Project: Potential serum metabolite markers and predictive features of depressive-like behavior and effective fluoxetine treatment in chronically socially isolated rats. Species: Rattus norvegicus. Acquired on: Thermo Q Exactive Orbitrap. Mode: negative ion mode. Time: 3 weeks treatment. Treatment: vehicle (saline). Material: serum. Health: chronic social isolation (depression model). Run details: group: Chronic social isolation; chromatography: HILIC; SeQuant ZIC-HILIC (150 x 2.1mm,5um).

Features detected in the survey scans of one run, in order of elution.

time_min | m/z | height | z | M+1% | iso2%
10.57 | 197.0229 | 8.9e3 | - | - | -
10.63 | 125.0369 | 2.7e5 | - | - | -
10.63 | 192.9294 | 5.1e4 | - | - | -
10.68 | 138.0317 | 3.3e4 | - | - | -
10.68 | 309.0226 | 2.1e4 | - | - | -
10.68 | 110.0261 | 2.0e4 | - | - | -
10.68 | 130.0602 | 1.8e4 | - | - | -
10.68 | 121.0056 | 1.5e4 | - | - | -
10.74 | 122.0009 | 2.2e4 | - | - | -
10.79 | 625.9105 | 3.9e5 | - | - | -
10.79 | 374.0260 | 3.9e5 | - | - | -
10.79 | 118.9320 | 2.5e5 | - | - | -
10.79 | 793.8337 | 1.8e5 | - | - | -
10.79 | 142.9764 | 1.1e5 | - | - | -
10.79 | 120.9291 | 7.3e4 | - | - | -
10.79 | 277.0863 | 7.0e4 | - | - | -
10.79 | 132.9631 | 5.7e4 | - | - | -
10.79 | 286.8532 | 5.5e4 | - | - | -
10.79 | 84.9696 | 5.4e4 | - | - | -
10.79 | 454.7759 | 5.3e4 | - | - | -
10.79 | 170.9711 | 4.9e4 | - | - | -
10.79 | 175.9966 | 2.9e4 | - | - | -
10.79 | 112.9900 | 2.1e4 | - | - | -
10.85 | 636.7246 | 5.3e5 | - | - | -
10.85 | 468.8007 | 4.4e5 | - | - | -
10.85 | 720.6862 | 3.5e5 | - | - | -
10.85 | 384.8390 | 3.3e5 | - | - | -
10.85 | 758.6704 | 2.9e5 | - | - | -
10.85 | 128.9539 | 2.5e5 | - | - | -
10.85 | 300.8778 | 2.1e5 | - | - | -
10.85 | 128.9688 | 1.7e5 | - | - | -
10.85 | 340.9082 | 1.5e5 | - | - | -
10.85 | 364.8694 | 1.5e5 | - | - | -
10.85 | 424.8696 | 1.4e5 | - | - | -
10.85 | 280.9082 | 1.3e5 | - | - | -
10.85 | 448.8307 | 1.2e5 | - | - | -
10.85 | 532.7922 | 1.2e5 | - | - | -
10.85 | 508.8308 | 1.1e5 | - | - | -
10.85 | 256.9471 | 1.0e5 | - | - | -
10.85 | 128.9526 | 9.4e4 | - | - | -
10.85 | 592.7926 | 8.6e4 | - | - | -
10.85 | 616.7541 | 7.5e4 | - | - | -
10.85 | 370.8147 | 6.5e4 | - | - | -
10.85 | 700.7161 | 6.1e4 | - | - | -
10.85 | 534.7909 | 5.9e4 | - | - | -
10.85 | 676.7549 | 5.5e4 | - | - | -
10.85 | 426.8676 | 5.4e4 | - | - | -
10.85 | 538.7370 | 5.2e4 | - | - | -
10.85 | 618.7533 | 5.1e4 | - | - | -
10.85 | 372.8120 | 4.8e4 | - | - | -
10.85 | 145.9508 | 4.6e4 | - | - | -
10.85 | 366.8677 | 4.5e4 | - | - | -
10.85 | 702.7131 | 4.3e4 | - | - | -
10.85 | 450.8294 | 4.2e4 | - | - | -
10.85 | 784.6756 | 4.1e4 | - | - | -
10.85 | 386.9140 | 2.9e4 | - | - | -
10.85 | 470.8754 | 2.8e4 | - | - | -
10.85 | 202.8928 | 2.2e4 | - | - | -
10.85 | 282.9063 | 2.0e4 | - | - | -
10.90 | 115.0526 | 9.4e4 | - | - | -
10.90 | 218.9916 | 9.4e4 | - | - | -
10.90 | 196.9475 | 8.5e4 | - | - | -
10.90 | 112.0166 | 1.5e4 | - | - | -
10.96 | 187.1095 | 4.6e5 | - | - | -
10.96 | 245.1255 | 2.7e5 | - | - | -
10.96 | 132.0677 | 1.1e5 | - | - | -
10.96 | 194.9248 | 1.4e4 | - | - | -
11.01 | 697.3114 | 1.9e5 | 2 | 77 | -
11.01 | 263.0970 | 1.9e5 | - | - | -
11.01 | 157.0127 | 1.2e5 | - | - | -
11.01 | 217.0124 | 3.1e4 | - | - | -
11.07 | 269.0877 | 3.8e5 | - | - | -
11.07 | 132.8691 | 1.1e5 | - | - | -
11.07 | 66.0097 | 9.1e4 | - | - | -
11.07 | 155.8752 | 5.1e4 | - | - | -
11.07 | 91.0317 | 3.6e4 | - | - | -
11.07 | 273.1454 | 2.2e4 | - | - | -
11.07 | 94.0055 | 1.7e4 | - | - | -
11.12 | 86.0001 | 2.7e5 | - | - | -
11.12 | 243.9680 | 2.7e5 | - | - | -
11.12 | 71.0139 | 2.0e5 | - | - | -
11.12 | 186.0891 | 1.5e5 | - | - | -
11.12 | 196.0732 | 1.2e5 | - | - | -
11.12 | 89.0291 | 1.1e5 | - | - | -
11.12 | 221.0127 | 1.1e5 | - | - | -
11.12 | 289.9735 | 1.1e5 | - | - | -
11.12 | 96.0100 | 7.2e4 | - | - | -
11.12 | 145.0629 | 5.6e4 | - | - | -
11.12 | 150.9989 | 3.1e4 | - | - | -
11.12 | 140.0365 | 2.6e4 | - | - | -
11.18 | 207.9692 | 2.9e5 | - | - | -
11.18 | 106.9821 | 2.8e5 | - | - | -
11.18 | 223.9331 | 8.2e4 | - | - | -
11.18 | 159.0784 | 7.6e4 | - | - | -
11.18 | 130.0885 | 5.7e4 | - | - | -
11.18 | 144.0465 | 3.1e4 | - | - | -
11.18 | 183.0055 | 2.9e4 | - | - | -
11.18 | 173.9270 | 2.7e4 | - | - | -
11.23 | 100.9346 | 2.1e5 | - | - | -
11.23 | 187.9426 | 1.4e5 | - | - | -
11.23 | 230.9789 | 1.2e5 | - | - | -
11.23 | 171.9478 | 1.1e5 | - | - | -
11.23 | 304.0707 | 1.0e5 | - | - | -
11.23 | 99.9268 | 9.9e4 | - | - | -
11.23 | 173.9633 | 8.5e4 | - | - | -
11.23 | 89.0473 | 8.1e4 | - | - | -
11.23 | 175.0256 | 7.0e4 | - | - | -
11.23 | 135.9721 | 4.7e4 | - | - | -
11.23 | 138.0208 | 4.7e4 | - | - | -
11.23 | 155.9531 | 2.7e4 | - | - | -
11.23 | 233.9304 | 2.5e4 | - | - | -
11.23 | 89.0074 | 1.9e4 | - | - | -
11.29 | 126.9371 | 5.3e5 | - | - | -
11.29 | 105.0205 | 4.5e5 | - | - | -
11.29 | 128.9342 | 3.5e5 | - | - | -
11.29 | 117.0207 | 2.7e5 | - | - | -
11.29 | 293.1757 | 1.2e5 | - | - | -
11.29 | 144.0312 | 1.1e5 | - | - | -
11.29 | 116.9086 | 1.1e5 | - | - | -
11.29 | 131.0474 | 1.0e5 | - | - | -
11.29 | 118.9053 | 9.6e4 | - | - | -
11.29 | 145.0518 | 9.4e4 | - | - | -
11.29 | 83.0255 | 9.0e4 | - | - | -
11.29 | 115.0051 | 7.3e4 | - | - | -
11.29 | 232.9318 | 6.3e4 | - | - | -
11.29 | 191.0569 | 6.1e4 | - | - | -
11.29 | 163.0622 | 5.5e4 | - | - | -
11.29 | 158.0832 | 5.1e4 | - | - | -
11.29 | 159.0673 | 4.5e4 | - | - | -
11.29 | 126.0209 | 4.4e4 | - | - | -
11.29 | 162.9834 | 3.8e4 | - | - | -
11.29 | 114.9354 | 3.8e4 | - | - | -
11.29 | 133.0517 | 2.5e4 | - | - | -
11.29 | 259.9812 | 2.5e4 | - | - | -
11.29 | 112.0417 | 2.5e4 | - | - | -
11.29 | 568.3616 | 2.1e4 | - | - | -
11.34 | 89.0228 | 3.3e5 | - | - | -
11.34 | 195.0516 | 2.5e5 | - | - | -
11.34 | 140.9873 | 5.7e4 | - | - | -
11.39 | 112.0530 | 4.4e5 | - | - | -
11.39 | 89.0443 | 4.1e5 | - | - | -
11.39 | 88.0395 | 1.2e5 | - | - | -
11.45 | 112.9935 | 4.0e5 | - | - | -
11.45 | 112.9994 | 1.8e5 | - | - | -
11.45 | 525.9759 | 1.4e5 | - | - | -
11.45 | 112.9717 | 1.4e5 | - | - | -
11.45 | 144.9246 | 1.2e5 | - | - | -
11.45 | 112.9764 | 1.2e5 | - | - | -
11.45 | 90.0308 | 5.2e4 | - | - | -
11.50 | 799.8689 | 4.8e5 | - | - | -
11.50 | 629.8997 | 4.6e5 | - | - | -
11.50 | 292.9867 | 3.8e5 | - | - | -
11.50 | 76.7670 | 2.7e5 | - | - | -
11.50 | 746.8866 | 2.5e5 | - | - | -
11.50 | 564.9366 | 2.2e5 | - | - | -
11.50 | 69.2124 | 2.0e5 | - | - | -
11.50 | 732.3830 | 1.9e5 | 2 | 61 | -
11.50 | 79.2387 | 1.8e5 | - | - | -
11.50 | 194.9893 | 1.7e5 | - | - | -
11.50 | 834.3619 | 1.3e5 | - | - | -
11.50 | 113.2338 | 1.2e5 | - | - | -
11.50 | 700.9116 | 1.2e5 | - | - | -
11.50 | 80.5428 | 1.1e5 | - | - | -
11.50 | 238.9320 | 1.1e5 | - | - | -
11.50 | 442.8938 | 1.0e5 | - | - | -
11.50 | 578.8693 | 9.1e4 | - | - | -
11.50 | 164.2242 | 7.8e4 | - | - | -
11.50 | 181.2212 | 6.1e4 | - | - | -
11.50 | 72.9880 | 5.6e4 | - | - | -
11.50 | 203.0180 | 4.6e4 | - | - | -
11.56 | 806.8763 | 4.0e5 | - | - | -
11.56 | 360.9739 | 3.9e5 | - | - | -
11.56 | 833.8619 | 3.6e5 | - | - | -
11.56 | 428.9611 | 3.4e5 | - | - | -
11.56 | 894.8416 | 3.3e5 | - | - | -
11.56 | 113.0185 | 3.0e5 | - | - | -
11.56 | 496.9490 | 2.9e5 | - | - | -
11.56 | 112.9737 | 2.5e5 | - | - | -
11.56 | 180.9656 | 2.4e5 | - | - | -
11.56 | 384.9557 | 2.4e5 | - | - | -
11.56 | 632.9241 | 2.3e5 | - | - | -
11.56 | 867.8565 | 2.3e5 | - | - | -
11.56 | 698.3894 | 2.2e5 | 2 | 49 | -
11.56 | 65.4342 | 2.1e5 | - | - | -
11.56 | 316.9632 | 2.1e5 | - | - | -
11.56 | 766.3768 | 2.0e5 | - | - | -
11.56 | 895.3438 | 1.8e5 | - | - | -
11.56 | 248.9715 | 1.7e5 | - | - | -
11.56 | 800.3706 | 1.7e5 | - | - | -
11.56 | 712.8935 | 1.7e5 | - | - | -
11.56 | 678.8994 | 1.6e5 | - | - | -
11.56 | 595.9059 | 1.5e5 | 2 | 40 | -
11.56 | 62.2412 | 1.4e5 | - | - | -
11.56 | 644.9053 | 1.4e5 | - | - | -
11.56 | 248.9779 | 1.2e5 | - | - | -
11.56 | 630.4021 | 1.2e5 | - | - | -
11.56 | 104.9550 | 1.1e5 | - | - | -
11.56 | 147.2276 | 1.1e5 | - | - | -
11.56 | 130.2307 | 1.0e5 | - | - | -
11.56 | 108.0079 | 9.2e4 | - | - | -
